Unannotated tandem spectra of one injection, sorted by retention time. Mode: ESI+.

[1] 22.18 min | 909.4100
537.2534 77
555.1118 42
587.1044 105
613.0121 204
631.0432 999
632.0466 111
877.2633 20

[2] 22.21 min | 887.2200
531.2925 51
536.1553 22
591.0781 999
593.3435 25
606.5649 38
607.1821 291
608.1045 90
609.0764 583
869.1115 333

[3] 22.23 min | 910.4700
537.2089 34
554.9985 22
556.1069 21
587.0667 56
588.0701 37
613.0574 123
614.0532 46
631.0215 999
632.0277 328

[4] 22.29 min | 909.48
537.2893 56
555.1899 44
587.1023 85
588.0941 20
613.0791 170
631.0200 999
632.0803 160

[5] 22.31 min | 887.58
531.2115 27
558.9373 24
591.0747 999
607.0688 95
608.1370 80
609.1272 507
869.1547 394

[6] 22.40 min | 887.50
531.2596 51
536.1843 24
591.0427 999
607.0547 115
608.2528 61
609.1578 418
869.1295 442

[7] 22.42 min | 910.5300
537.2896 42
554.9489 21
587.0740 33
588.1479 20
613.1425 127
614.0649 49
631.0488 999
632.0565 422

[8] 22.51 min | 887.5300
531.1780 32
559.1339 21
591.0798 999
607.1206 119
608.0311 59
609.1818 381
869.0740 473

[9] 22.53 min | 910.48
537.1879 42
538.3405 25
555.2012 39
587.2468 61
588.1130 31
612.9985 108
614.0854 48
631.0764 999
632.0575 403

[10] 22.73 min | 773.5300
313.0618 48
474.9846 22
497.1594 999
498.1459 104
517.1794 225
537.3354 20

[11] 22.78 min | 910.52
537.2664 29
587.2412 59
613.1526 148
614.0911 66
631.0707 999
632.0542 453

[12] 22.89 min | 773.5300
341.0161 161
497.1920 999
498.1942 62
517.1582 99
535.8499 200
754.8120 120

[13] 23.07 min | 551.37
196.1452 45
201.8395 30
202.9816 53
209.0371 68
227.7438 41
254.0882 32
255.0307 75
265.0913 39
267.0706 59
268.9573 88
275.0593 36
287.1185 48
327.9783 34
331.0770 35
333.0717 40
347.0131 41
360.8373 52
398.2386 34
412.1782 42
427.2037 30
443.0025 63
443.7997 51
458.0229 999
459.0862 494
471.1277 46
518.3949 47
535.2860 74
536.2958 130

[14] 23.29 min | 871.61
533.1865 249
534.1405 70
547.9817 30
549.0776 22
561.0288 31
592.2844 127
593.1409 999
594.1460 161
852.3718 34

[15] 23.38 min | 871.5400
520.1327 28
533.1896 350
534.2771 73
592.0942 93
593.1326 999
594.1545 208

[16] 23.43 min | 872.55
532.5248 21
533.1881 269
534.1675 188
535.1848 69
592.3059 161
593.1902 999
594.1927 500
595.0930 148

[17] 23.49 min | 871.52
519.3861 27
533.1729 399
534.1996 78
548.0217 43
592.1498 163
593.1353 999
594.2190 115

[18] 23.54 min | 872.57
533.1956 246
534.2395 162
535.1531 30
592.1879 113
593.2091 999
594.2207 356
595.1760 67

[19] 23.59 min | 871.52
519.1433 26
520.1647 22
533.1492 299
534.2180 37
590.9856 24
592.2463 164
593.1506 999
594.1926 144
838.5114 21

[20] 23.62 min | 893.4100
539.2117 999
540.2236 70
570.9445 30
582.8370 80
613.9570 126
614.8575 561

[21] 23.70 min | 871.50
533.1245 352
534.1975 44
547.9114 22
561.1907 30
592.0970 153
593.1372 999
594.1149 121

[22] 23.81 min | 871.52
533.1743 402
534.2263 87
591.2839 23
592.1504 161
593.1794 999
594.1700 144

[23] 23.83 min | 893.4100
535.5081 28
539.1824 999
540.1482 42
541.8175 29
569.8989 32
580.4497 36
581.9180 28
582.5718 21
614.0005 105
615.0679 467
616.0222 20

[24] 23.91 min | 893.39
497.7463 22
539.1735 999
564.2772 25
582.5056 73
613.9761 215
614.9379 670
615.8999 26

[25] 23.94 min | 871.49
533.2163 439
534.1133 101
592.2339 60
593.1666 999
594.1068 248
839.1094 39
871.4773 39

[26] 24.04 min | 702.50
362.3796 299
399.7665 42
429.6838 49
430.5049 999
488.8932 40
498.4195 329
566.4456 423
633.8865 57
634.5911 67

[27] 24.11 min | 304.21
91.0661 192
212.0987 999
213.2676 52

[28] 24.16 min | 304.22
91.0314 225
212.0768 999

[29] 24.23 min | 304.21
91.0659 172
212.0721 999
213.0170 34

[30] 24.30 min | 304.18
90.9734 156
135.8353 64
212.0913 999
212.9921 51

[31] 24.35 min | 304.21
90.9441 416
211.9821 999
212.7596 40

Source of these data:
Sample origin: Microcystis aeruginosa
Instrument: LCQ Classic
Study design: Metabolic profiles of Microcystis aeruginosa strains that produce or do not produce microcystin were compared. Runs are labelled MT, NT and WT with three replicates each, measured in duplicate injections.
Study: Microcystis aeruginosa
Repository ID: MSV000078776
